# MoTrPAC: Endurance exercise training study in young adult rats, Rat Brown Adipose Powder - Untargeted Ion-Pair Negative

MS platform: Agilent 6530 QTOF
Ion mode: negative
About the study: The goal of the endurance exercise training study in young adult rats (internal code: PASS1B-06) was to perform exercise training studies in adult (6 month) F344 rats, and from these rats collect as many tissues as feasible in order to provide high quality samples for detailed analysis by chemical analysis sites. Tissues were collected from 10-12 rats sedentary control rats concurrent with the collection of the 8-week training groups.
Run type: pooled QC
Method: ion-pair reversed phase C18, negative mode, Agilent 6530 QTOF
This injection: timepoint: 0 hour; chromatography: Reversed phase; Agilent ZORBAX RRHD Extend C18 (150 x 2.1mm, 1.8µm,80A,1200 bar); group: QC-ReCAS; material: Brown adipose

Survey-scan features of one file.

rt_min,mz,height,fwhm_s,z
13.47,819.047,3.3e3,46,-
13.47,614.032,2.9e3,41,-
13.47,634.029,2.8e3,40,-
13.47,622.041,2.4e3,12,-
13.47,529.064,2.2e3,6,-
13.47,564.027,2.2e3,58,-
13.47,451.003,2.2e3,14,-
13.47,489.007,2.1e3,22,-
13.47,481.005,2.1e3,10,-
13.47,585.329,2.0e3,5,-
13.47,590.018,2.0e3,22,-
13.47,574.016,2.0e3,11,-
13.47,794.048,2.0e3,15,-
13.47,439.009,1.9e3,10,-
13.47,566.027,1.9e3,13,-
13.47,550.011,1.9e3,16,-
13.49,601.023,5.7e3,19,-
13.49,745.031,5.4e3,29,-
13.49,725.036,5.2e3,51,-
13.49,647.031,5.1e3,51,-
13.49,693.035,4.8e3,44,-
13.49,717.034,4.7e3,29,-
13.49,627.033,4.6e3,46,1
13.49,657.035,4.5e3,39,-
13.49,691.035,4.4e3,51,-
13.49,555.354,4.2e3,5,-
13.49,641.035,4.2e3,47,-
13.49,671.037,4.1e3,38,-
13.49,667.026,4.1e3,39,-
13.49,805.045,3.9e3,39,-
13.49,735.043,3.9e3,51,-
13.49,827.045,3.3e3,49,1
13.49,545.013,3.2e3,30,-
13.49,596.034,3.1e3,36,-
13.49,559.014,2.9e3,21,-
13.49,831.049,2.9e3,29,-
13.49,752.054,2.5e3,12,-
13.49,600.026,2.5e3,35,-
13.49,636.039,2.5e3,17,-
13.49,859.059,2.1e3,12,-
13.49,883.061,2.1e3,25,-
13.49,457.000,1.9e3,17,-
13.49,445.004,1.8e3,8,-
13.51,677.033,5.5e3,51,1
13.51,683.033,5.3e3,44,-
13.51,727.033,5.3e3,45,1
13.51,623.031,4.5e3,36,-
13.51,773.043,4.4e3,44,1
13.51,767.046,4.3e3,37,1
13.51,811.052,3.6e3,28,1
13.51,815.048,3.4e3,30,-
13.51,869.058,3.2e3,36,-
13.51,843.047,3.2e3,26,-
13.51,630.032,2.9e3,30,-
13.51,694.050,2.6e3,7,-
13.51,588.025,2.4e3,22,-
13.51,875.057,2.3e3,30,-
13.51,893.061,1.9e3,38,-
13.52,665.035,5.3e3,39,-
13.52,707.039,4.5e3,35,-
13.52,737.039,4.4e3,46,-
13.52,763.038,4.4e3,46,-
13.52,755.043,4.3e3,47,-
13.52,781.044,3.7e3,38,1
13.52,803.042,3.7e3,30,-
13.52,553.014,3.6e3,12,-
13.52,690.043,3.4e3,40,-
13.52,658.041,3.4e3,29,-
13.52,507.014,3.1e3,5,-
13.52,867.055,3.0e3,35,-
13.52,762.047,2.5e3,33,-
13.52,732.043,2.3e3,31,-
13.52,548.015,2.2e3,9,-
13.52,873.057,2.1e3,9,-
13.52,449.001,2.0e3,9,-
13.52,461.008,1.9e3,16,-
13.52,586.024,1.8e3,12,-
13.54,741.039,5.5e3,44,-
13.54,695.032,5.3e3,50,1
13.54,711.037,5.1e3,19,1
13.54,645.030,4.8e3,56,-
13.54,751.039,4.5e3,52,-
13.54,685.036,4.3e3,31,1
13.54,641.023,4.0e3,22,-
13.54,791.049,3.9e3,26,1
13.54,743.047,3.8e3,10,-
13.54,845.060,3.2e3,26,-
13.54,817.051,3.2e3,48,-
13.54,616.032,3.1e3,34,-
13.54,676.039,3.0e3,24,-
13.54,521.017,3.0e3,10,-
13.54,706.042,2.9e3,50,-
13.54,831.056,2.8e3,24,-
13.54,766.047,2.5e3,12,-
13.54,826.028,2.5e3,22,-
13.54,784.056,2.4e3,44,-
13.54,580.033,2.2e3,15,-
13.54,568.016,2.2e3,21,-
13.54,854.054,1.8e3,15,-
13.56,527.297,6.0e3,5,-
13.56,715.037,5.1e3,47,-
13.56,747.040,5.0e3,44,-
13.56,464.301,5.0e3,6,-
13.56,743.039,4.6e3,49,-
13.56,791.041,4.5e3,41,1
13.56,771.044,4.5e3,44,-
13.56,609.032,4.2e3,61,-
13.56,799.049,3.5e3,35,-
13.56,833.051,3.5e3,37,-
13.56,529.008,3.4e3,15,-
13.56,680.042,2.8e3,28,-
13.56,642.038,2.7e3,30,-
13.56,849.055,2.7e3,35,-
13.56,612.026,2.5e3,7,-
13.56,608.035,2.5e3,50,-
13.56,838.060,2.3e3,35,-
13.56,750.050,2.3e3,39,-
13.56,592.022,1.9e3,12,-
13.56,895.057,1.8e3,46,-
13.57,619.024,6.2e3,33,1
13.57,723.039,4.8e3,47,-
13.57,605.022,4.4e3,60,-
13.57,785.048,4.2e3,40,-
13.57,699.029,4.1e3,23,-
13.57,623.016,4.1e3,24,-
13.57,809.045,3.9e3,43,-
13.57,801.047,3.8e3,48,-
13.57,674.042,3.2e3,29,-
13.57,714.038,2.6e3,42,-
13.57,857.060,2.5e3,30,-
13.57,877.054,2.3e3,43,-
13.57,416.276,2.2e3,11,-
13.57,836.063,2.1e3,11,-
13.57,887.057,2.1e3,24,-
13.57,871.063,2.1e3,20,-
13.57,622.038,2.1e3,15,-
13.57,465.006,1.9e3,11,-
13.57,570.015,1.8e3,18,-
13.57,885.069,1.8e3,11,-
13.59,447.134,7.0e3,5,-
13.59,787.046,4.6e3,39,1
13.59,779.044,4.5e3,38,-
13.59,739.040,4.4e3,50,-
13.59,547.016,3.7e3,15,-
13.59,813.049,3.1e3,17,-
13.59,614.026,3.1e3,18,-
13.59,684.038,3.1e3,48,-
13.59,628.039,2.9e3,13,-
13.59,756.052,2.8e3,33,-
13.59,718.041,2.8e3,42,-
13.59,532.111,2.7e3,4,-
13.59,704.045,2.7e3,23,-
13.59,311.223,2.7e3,8,-
13.59,511.009,2.6e3,10,-
13.59,510.131,2.4e3,5,-
13.59,646.030,2.4e3,20,-
13.59,430.995,2.0e3,12,-
13.59,442.997,1.9e3,9,-
13.59,458.999,1.7e3,9,-
13.59,872.044,1.7e3,5,-
13.61,721.038,4.3e3,51,1
13.61,775.042,3.9e3,50,1
13.61,671.027,3.8e3,19,-
13.61,843.061,3.3e3,9,-
13.61,694.040,3.3e3,41,-
13.61,708.041,3.2e3,31,-
13.61,865.056,2.4e3,47,-
13.61,157.123,2.0e3,4,-
13.61,828.051,1.9e3,26,-
13.61,601.359,1.8e3,4,-
13.61,860.058,1.8e3,17,-
13.62,669.024,5.2e3,20,-
13.62,749.044,4.2e3,53,-
13.62,731.033,4.1e3,45,-
13.62,666.037,3.3e3,41,-
13.62,825.047,3.3e3,34,1
13.62,734.047,3.0e3,37,-
13.62,660.040,2.9e3,46,-
13.62,766.052,2.9e3,19,-
13.62,754.046,2.4e3,33,-
13.62,718.051,2.2e3,10,-
13.62,820.051,2.2e3,38,-
13.62,664.354,2.2e3,8,-
13.62,891.067,2.1e3,10,-
13.62,696.380,1.9e3,4,-
13.62,824.066,1.9e3,4,-
13.62,852.063,1.8e3,35,-
13.64,701.028,5.9e3,18,-
13.64,445.199,5.0e3,5,-
13.64,761.041,4.3e3,45,-
13.64,617.023,4.2e3,36,-
13.64,797.049,3.9e3,44,-
13.64,589.017,3.3e3,20,-
13.64,728.041,3.2e3,28,-
13.64,710.040,3.1e3,26,-
13.64,716.044,2.8e3,46,-
13.64,806.053,2.6e3,49,-
13.64,638.026,2.6e3,10,-
13.64,863.057,2.3e3,27,-
13.64,487.004,2.2e3,7,-
